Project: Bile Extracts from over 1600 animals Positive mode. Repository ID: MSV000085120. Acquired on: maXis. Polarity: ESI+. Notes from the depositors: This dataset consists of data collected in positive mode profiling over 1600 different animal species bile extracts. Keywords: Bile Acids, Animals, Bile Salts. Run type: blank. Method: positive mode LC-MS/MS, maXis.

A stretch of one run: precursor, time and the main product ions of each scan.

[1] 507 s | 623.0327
158.963: 148, 216.923: 133, 289.944: 94, 309.947: 91, 331.956: 267, 351.962: 102, 353.961: 85, 393.929: 88, 393.966: 193, 413.975: 193, 415.973: 93, 455.982: 171, 475.996: 292, 477.992: 410, 539.911: 118, 540.003: 930, 558.022: 446, 623.029: 999

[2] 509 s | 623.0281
200.954: 111, 216.919: 174, 289.939: 129, 291.940: 88, 292.923: 95, 331.944: 195, 351.960: 86, 393.964: 300, 413.966: 227, 415.968: 195, 455.988: 269, 457.976: 93, 475.989: 278, 477.991: 375, 539.999: 999, 541.006: 93, 558.013: 312, 623.026: 756

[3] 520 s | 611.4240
106.953: 35, 134.999: 42, 177.040: 36, 200.952: 999, 201.957: 62, 216.916: 58, 226.954: 90, 252.880: 61, 268.937: 97, 269.216: 36, 283.264: 221, 336.924: 105, 337.927: 49, 404.918: 51

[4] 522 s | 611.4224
135.001: 53, 158.960: 83, 176.025: 38, 200.897: 59, 200.950: 999, 201.959: 67, 216.886: 46, 216.912: 92, 226.952: 126, 270.978: 69, 283.256: 95, 284.280: 82, 294.868: 51, 336.869: 47, 336.929: 182, 404.903: 51, 482.214: 43, 611.428: 148

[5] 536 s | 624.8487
158.964: 46, 216.925: 67, 226.949: 135, 415.965: 39, 455.979: 32, 475.997: 44, 477.982: 65, 540.004: 184, 540.987: 37, 558.025: 73, 621.929: 63, 622.028: 999, 623.029: 206

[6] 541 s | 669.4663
135.009: 67, 158.963: 251, 190.923: 145, 200.953: 999, 216.926: 186, 218.926: 69, 226.952: 803, 252.273: 75, 270.981: 131, 283.257: 70, 311.241: 59, 326.838: 62, 326.890: 96, 336.921: 101, 378.900: 84, 394.870: 60, 667.529: 68, 669.473: 222

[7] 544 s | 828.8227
158.964: 221, 200.953: 176, 216.924: 460, 218.918: 129, 226.953: 999, 270.944: 86, 284.921: 82, 286.971: 78, 294.936: 107, 298.980: 57, 319.849: 54, 352.895: 119, 359.005: 57, 362.924: 76, 420.828: 93, 420.890: 204, 431.876: 51, 556.884: 54

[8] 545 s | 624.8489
158.964: 119, 200.935: 35, 200.952: 59, 216.921: 172, 218.921: 36, 226.944: 128, 227.953: 36, 393.968: 40, 413.974: 41, 415.969: 47, 455.989: 59, 475.986: 35, 476.011: 62, 477.947: 44, 540.004: 142, 557.990: 36, 622.021: 999, 623.030: 245

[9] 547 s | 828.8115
158.961: 201, 184.071: 72, 200.946: 80, 216.927: 390, 218.918: 261, 226.954: 999, 258.918: 64, 270.976: 120, 294.936: 122, 336.921: 90, 352.892: 165, 354.900: 77, 362.920: 68, 394.887: 61, 420.872: 178, 422.876: 79, 430.913: 87, 826.790: 57

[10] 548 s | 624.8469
158.960: 62, 200.947: 32, 216.923: 118, 218.911: 30, 226.946: 88, 393.967: 35, 415.964: 44, 455.989: 47, 475.997: 65, 477.987: 66, 540.006: 138, 558.010: 59, 621.936: 103, 622.027: 999, 623.035: 187

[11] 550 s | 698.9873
135.000: 66, 158.965: 96, 200.945: 122, 216.919: 62, 218.929: 84, 226.951: 999, 227.898: 50, 227.957: 50, 281.002: 56, 294.919: 58, 336.925: 90, 352.811: 62, 360.322: 64, 362.870: 60, 362.925: 121, 420.877: 49, 426.834: 68, 698.986: 60

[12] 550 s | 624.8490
158.962: 90, 184.890: 41, 200.950: 56, 216.921: 153, 226.951: 315, 289.942: 31, 291.931: 34, 393.963: 41, 413.974: 61, 475.989: 56, 477.972: 35, 478.002: 69, 540.007: 191, 541.007: 44, 558.004: 64, 621.876: 33, 622.028: 999, 623.022: 144

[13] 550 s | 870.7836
200.951: 514, 216.921: 153, 226.950: 999, 270.976: 132, 294.944: 128, 326.896: 118, 336.931: 135, 394.881: 145, 396.859: 72, 430.888: 75, 587.468: 70, 598.804: 69, 611.465: 101, 613.442: 90, 614.475: 70, 615.473: 87, 867.705: 208, 868.703: 178

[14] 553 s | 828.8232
125.070: 49, 158.945: 66, 158.966: 257, 176.060: 49, 190.925: 49, 200.951: 184, 216.923: 400, 218.892: 98, 218.928: 184, 226.898: 80, 226.953: 999, 286.971: 73, 294.931: 133, 352.889: 202, 354.883: 70, 420.887: 226, 422.877: 125, 430.912: 52

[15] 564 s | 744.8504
184.066: 58, 200.949: 999, 201.951: 51, 216.909: 91, 216.931: 79, 218.918: 77, 226.951: 288, 268.926: 74, 270.974: 111, 336.844: 49, 336.884: 65, 336.922: 516, 402.809: 47, 404.864: 68, 404.916: 50, 408.946: 51, 434.904: 57, 673.627: 92

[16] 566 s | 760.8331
158.962: 204, 184.073: 501, 185.078: 89, 200.952: 120, 216.920: 481, 218.920: 172, 226.899: 81, 226.951: 999, 227.959: 67, 284.902: 78, 285.964: 48, 294.935: 57, 336.915: 70, 352.879: 135, 362.927: 75, 420.877: 121, 420.978: 42, 422.871: 53

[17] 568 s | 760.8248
135.000: 43, 158.941: 46, 158.962: 141, 184.044: 56, 184.071: 399, 200.921: 57, 200.949: 171, 216.922: 513, 218.903: 82, 218.920: 128, 226.948: 999, 241.062: 51, 284.916: 41, 294.932: 83, 352.797: 43, 352.896: 128, 420.888: 140, 758.648: 46

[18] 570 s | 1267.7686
1198.691: 62, 1199.439: 81, 1199.532: 50, 1199.765: 999, 1200.459: 44, 1200.611: 88, 1200.701: 233, 1200.779: 690, 1200.913: 45, 1201.671: 160, 1201.794: 228, 1202.786: 144

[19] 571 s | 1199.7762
216.918: 11, 226.950: 22, 410.118: 14, 446.893: 12, 471.251: 13, 556.885: 14, 587.471: 13, 1197.795: 36, 1199.778: 999

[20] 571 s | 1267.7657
226.953: 127, 323.151: 57, 656.772: 54, 721.860: 53, 1198.500: 57, 1198.785: 63, 1199.510: 68, 1199.564: 101, 1199.629: 242, 1199.781: 999, 1200.609: 54, 1200.788: 656, 1201.790: 311, 1202.735: 114, 1202.813: 65

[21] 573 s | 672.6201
134.999: 228, 197.966: 193, 200.950: 999, 216.922: 213, 226.949: 466, 268.952: 179, 270.958: 174, 290.994: 166, 314.959: 181, 328.899: 186, 341.939: 184

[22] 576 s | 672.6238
122.966: 22, 135.000: 33, 158.962: 66, 164.040: 23, 200.880: 24, 200.953: 181, 206.886: 32, 216.886: 29, 216.919: 51, 226.950: 71, 289.915: 23, 336.892: 27, 672.623: 999

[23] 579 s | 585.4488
135.002: 91, 158.957: 181, 176.065: 54, 178.886: 48, 184.890: 100, 200.951: 72, 226.938: 80, 430.152: 41, 529.385: 90, 583.421: 45, 585.445: 999

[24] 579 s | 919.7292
158.969: 188, 216.919: 96, 226.921: 132, 226.951: 353, 310.917: 140, 317.171: 158, 317.210: 371, 342.870: 104, 362.921: 117, 430.911: 130, 637.475: 130, 638.477: 227, 639.500: 284, 640.489: 217, 641.498: 96, 916.780: 113, 917.754: 111, 919.740: 999

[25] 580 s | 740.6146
158.961: 41, 200.951: 266, 201.955: 46, 216.920: 113, 226.955: 110, 243.943: 40, 244.977: 39, 270.973: 47, 274.887: 49, 294.908: 53, 336.933: 38, 404.918: 64, 672.469: 72, 672.623: 999, 673.518: 52, 673.628: 324, 674.575: 56, 674.635: 130

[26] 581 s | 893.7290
135.004: 81, 158.961: 143, 216.920: 306, 226.951: 567, 317.211: 459, 336.916: 75, 352.910: 162, 362.937: 71, 420.890: 120, 553.428: 70, 613.450: 78, 613.486: 114, 637.480: 107, 638.479: 76, 639.469: 132, 639.500: 145, 672.620: 68, 893.726: 999

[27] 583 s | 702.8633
158.963: 173, 200.953: 66, 216.926: 31, 218.924: 36, 226.950: 999, 227.954: 32, 228.952: 36, 294.935: 103, 362.935: 48, 390.876: 30

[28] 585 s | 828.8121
135.000: 58, 153.142: 47, 158.945: 74, 158.964: 282, 200.948: 93, 216.923: 336, 218.921: 102, 226.951: 999, 284.906: 49, 294.938: 93, 352.874: 125, 352.894: 114, 354.899: 110, 362.918: 161, 404.927: 47, 420.886: 122, 422.878: 55, 488.872: 82

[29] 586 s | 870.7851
158.965: 218, 200.950: 194, 216.921: 270, 218.927: 90, 226.951: 999, 270.975: 206, 317.202: 94, 336.902: 98, 362.927: 366, 378.928: 82, 394.877: 140, 404.894: 127, 464.920: 92, 613.487: 116, 615.487: 79, 672.621: 119, 867.698: 186, 868.703: 240

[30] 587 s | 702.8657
134.998: 45, 158.963: 283, 200.948: 33, 226.951: 999, 227.958: 63, 294.937: 76, 362.926: 124, 430.904: 59

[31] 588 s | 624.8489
135.001: 56, 158.964: 187, 200.951: 51, 216.922: 509, 218.919: 54, 226.953: 364, 286.976: 53, 294.938: 80, 373.956: 53, 393.975: 52, 413.977: 42, 477.984: 85, 539.994: 126, 558.020: 114, 621.854: 41, 622.029: 999, 622.830: 46, 623.041: 198

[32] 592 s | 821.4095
226.952: 63, 685.232: 33, 685.432: 999, 686.432: 375, 687.437: 104

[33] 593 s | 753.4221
135.008: 32, 158.965: 33, 216.922: 105, 226.947: 201, 685.273: 58, 685.431: 999, 686.435: 392, 687.440: 120

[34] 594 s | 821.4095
134.998: 41, 153.135: 43, 158.972: 67, 200.951: 67, 216.918: 129, 218.924: 41, 226.914: 57, 226.951: 166, 559.485: 30, 685.434: 999, 686.294: 35, 686.374: 148, 686.438: 467, 687.439: 151, 688.413: 30

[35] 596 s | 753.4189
158.962: 64, 174.951: 70, 200.955: 129, 216.918: 301, 218.900: 61, 218.921: 164, 226.950: 527, 227.953: 67, 284.909: 125, 288.001: 62, 336.934: 88, 387.235: 62, 410.848: 111, 685.325: 71, 685.430: 999, 686.310: 76, 686.354: 98, 686.437: 506

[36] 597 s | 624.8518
158.964: 326, 200.949: 82, 216.922: 195, 218.910: 77, 226.948: 770, 270.969: 53, 352.887: 82, 393.972: 49, 415.970: 50, 455.981: 64, 477.983: 129, 540.004: 195, 541.016: 48, 542.003: 54, 558.023: 81, 621.864: 59, 622.024: 999, 623.043: 208

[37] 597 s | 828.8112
135.001: 66, 166.098: 150, 200.953: 205, 216.923: 617, 218.919: 109, 226.948: 999, 227.960: 56, 270.975: 58, 294.924: 83, 352.854: 123, 352.891: 239, 362.926: 200, 420.882: 228, 422.880: 83, 430.904: 102, 488.866: 87, 686.451: 60, 826.750: 80

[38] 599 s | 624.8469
158.939: 69, 158.963: 292, 200.955: 87, 216.921: 599, 218.917: 197, 219.917: 66, 226.947: 717, 227.953: 96, 311.955: 71, 352.896: 124, 413.961: 96, 455.984: 106, 475.996: 87, 477.994: 154, 540.002: 143, 621.917: 90, 622.021: 999, 623.018: 233

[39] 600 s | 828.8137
134.998: 54, 158.963: 89, 165.120: 63, 166.104: 71, 174.954: 48, 200.945: 120, 216.922: 299, 218.918: 96, 226.948: 999, 270.980: 61, 294.896: 45, 294.942: 46, 352.892: 118, 354.890: 60, 362.916: 115, 420.888: 111, 422.866: 54, 826.746: 88

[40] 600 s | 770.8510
158.962: 198, 200.955: 55, 216.898: 39, 216.920: 43, 226.950: 999, 227.956: 34, 294.936: 90, 362.925: 101, 430.911: 166

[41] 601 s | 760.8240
101.066: 81, 158.963: 165, 184.074: 302, 200.948: 176, 216.924: 816, 218.886: 70, 218.917: 208, 226.946: 999, 243.940: 57, 270.983: 60, 294.950: 61, 336.902: 66, 336.925: 79, 352.894: 190, 362.905: 102, 362.936: 58, 420.883: 166, 430.903: 70

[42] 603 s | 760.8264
95.086: 56, 158.955: 240, 184.071: 193, 200.949: 54, 213.007: 61, 216.921: 419, 218.918: 153, 226.895: 62, 226.951: 999, 284.995: 51, 288.964: 49, 294.932: 57, 336.932: 62, 352.871: 132, 352.889: 131, 362.928: 112, 420.875: 71, 608.892: 54

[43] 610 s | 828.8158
158.963: 92, 200.946: 117, 216.897: 60, 216.923: 292, 218.919: 139, 226.950: 999, 270.983: 58, 284.909: 64, 286.903: 55, 294.938: 81, 352.895: 271, 354.895: 95, 362.923: 131, 420.887: 146, 422.874: 92, 498.898: 59, 826.705: 87, 826.790: 137

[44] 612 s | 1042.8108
135.005: 53, 158.957: 100, 200.953: 66, 216.915: 90, 226.948: 999, 294.937: 184, 298.007: 59, 362.925: 598, 363.928: 66, 421.897: 64, 422.909: 54, 430.914: 433, 444.835: 54, 498.885: 114, 498.911: 164, 566.850: 55, 566.897: 117, 634.890: 68

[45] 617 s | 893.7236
158.966: 217, 200.958: 199, 202.991: 167, 216.922: 106, 226.950: 999, 294.927: 149, 317.210: 257, 319.222: 140, 321.240: 149, 336.901: 106, 352.869: 106, 352.895: 207, 362.931: 308, 420.881: 235, 613.502: 134, 615.488: 344, 639.498: 276, 641.487: 118

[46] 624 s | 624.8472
158.964: 184, 200.952: 78, 216.924: 273, 218.923: 103, 226.952: 538, 268.988: 63, 269.937: 50, 331.954: 72, 393.978: 45, 475.946: 59, 478.003: 46, 539.967: 109, 540.007: 163, 541.021: 59, 621.904: 68, 621.947: 123, 622.025: 999, 623.036: 196

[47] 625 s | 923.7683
200.950: 60, 216.918: 92, 226.955: 150, 270.972: 67, 311.936: 51, 312.965: 60, 321.241: 138, 336.919: 58, 362.930: 57, 378.910: 56, 625.534: 57, 639.496: 151, 640.489: 89, 641.487: 166, 642.506: 98, 919.760: 70, 921.743: 110, 923.769: 999

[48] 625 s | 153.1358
96.071: 81, 98.089: 34, 111.088: 59, 125.103: 127, 153.137: 999

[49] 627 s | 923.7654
158.965: 49, 200.958: 68, 216.920: 62, 226.947: 285, 321.235: 191, 362.905: 54, 380.950: 56, 430.910: 101, 446.876: 55, 625.514: 82, 639.504: 133, 640.502: 57, 641.455: 74, 641.511: 187, 642.521: 68, 920.770: 53, 921.739: 140, 923.766: 999

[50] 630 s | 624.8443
158.964: 300, 200.953: 69, 216.920: 483, 218.920: 56, 226.947: 271, 284.898: 50, 354.955: 50, 393.978: 56, 415.905: 39, 475.980: 47, 477.988: 140, 540.007: 202, 557.993: 62, 558.030: 58, 621.896: 64, 622.032: 999, 623.038: 207, 623.332: 40

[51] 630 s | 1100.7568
158.964: 277, 226.953: 999, 336.923: 96, 362.927: 308, 420.884: 195, 422.888: 95, 430.912: 192, 488.871: 122, 498.891: 97, 556.843: 162, 556.894: 88, 692.834: 110, 897.621: 73, 897.738: 204, 897.774: 232, 898.754: 106, 899.767: 105, 941.733: 73

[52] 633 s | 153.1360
96.081: 158, 98.085: 149, 111.097: 59, 125.105: 49, 153.136: 999

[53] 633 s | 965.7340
216.924: 147, 226.951: 573, 319.206: 68, 352.882: 85, 354.888: 61, 362.923: 95, 404.919: 61, 420.880: 170, 422.879: 88, 488.971: 68, 615.489: 62, 641.502: 63, 895.740: 172, 897.583: 76, 897.666: 175, 897.757: 999, 898.756: 511, 899.758: 158

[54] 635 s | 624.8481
158.960: 98, 186.948: 40, 200.941: 61, 216.920: 250, 218.914: 43, 226.951: 373, 252.955: 38, 331.960: 51, 413.937: 50, 455.981: 47, 475.981: 73, 477.990: 37, 540.010: 143, 558.008: 56, 621.888: 48, 622.029: 999, 622.999: 119, 623.038: 172

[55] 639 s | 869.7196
200.952: 32, 226.950: 109, 294.937: 23, 319.171: 35, 319.221: 275, 320.224: 59, 321.239: 142, 362.925: 24, 551.507: 44, 552.492: 23, 573.465: 29, 613.401: 21, 613.487: 138, 614.489: 32, 615.494: 134, 616.471: 21, 616.516: 30, 869.718: 999

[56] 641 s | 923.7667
158.969: 22, 200.946: 25, 226.951: 68, 312.030: 26, 319.219: 79, 321.242: 182, 322.240: 27, 339.290: 27, 362.925: 29, 430.916: 22, 447.905: 23, 603.526: 49, 625.514: 46, 639.505: 74, 641.507: 152, 642.514: 71, 921.755: 157, 923.764: 999

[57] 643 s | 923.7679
158.958: 33, 226.949: 78, 319.217: 38, 320.235: 26, 321.236: 217, 447.899: 37, 601.518: 28, 603.516: 24, 625.526: 44, 626.509: 31, 639.496: 65, 640.509: 30, 641.511: 156, 642.510: 70, 643.529: 23, 921.635: 33, 921.741: 221, 923.769: 999

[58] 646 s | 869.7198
158.963: 18, 200.955: 17, 226.951: 98, 270.978: 26, 293.199: 16, 319.221: 236, 320.224: 49, 321.233: 106, 322.246: 37, 362.923: 28, 551.494: 43, 587.460: 22, 613.408: 26, 613.474: 111, 614.477: 57, 615.496: 140, 616.494: 45, 869.716: 999

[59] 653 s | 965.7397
216.924: 82, 226.947: 193, 321.219: 56, 321.240: 74, 336.931: 60, 420.870: 71, 613.496: 57, 615.501: 59, 641.504: 97, 895.732: 556, 896.579: 74, 896.670: 92, 896.745: 262, 897.617: 100, 897.758: 999, 898.745: 404, 899.711: 157, 899.760: 260

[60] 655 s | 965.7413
216.927: 117, 226.950: 199, 321.241: 47, 362.925: 112, 430.900: 108, 556.878: 47, 613.472: 72, 642.511: 47, 895.735: 329, 896.736: 336, 897.631: 130, 897.743: 999, 898.652: 116, 898.753: 666, 899.672: 68, 899.749: 156, 900.695: 55, 900.756: 55
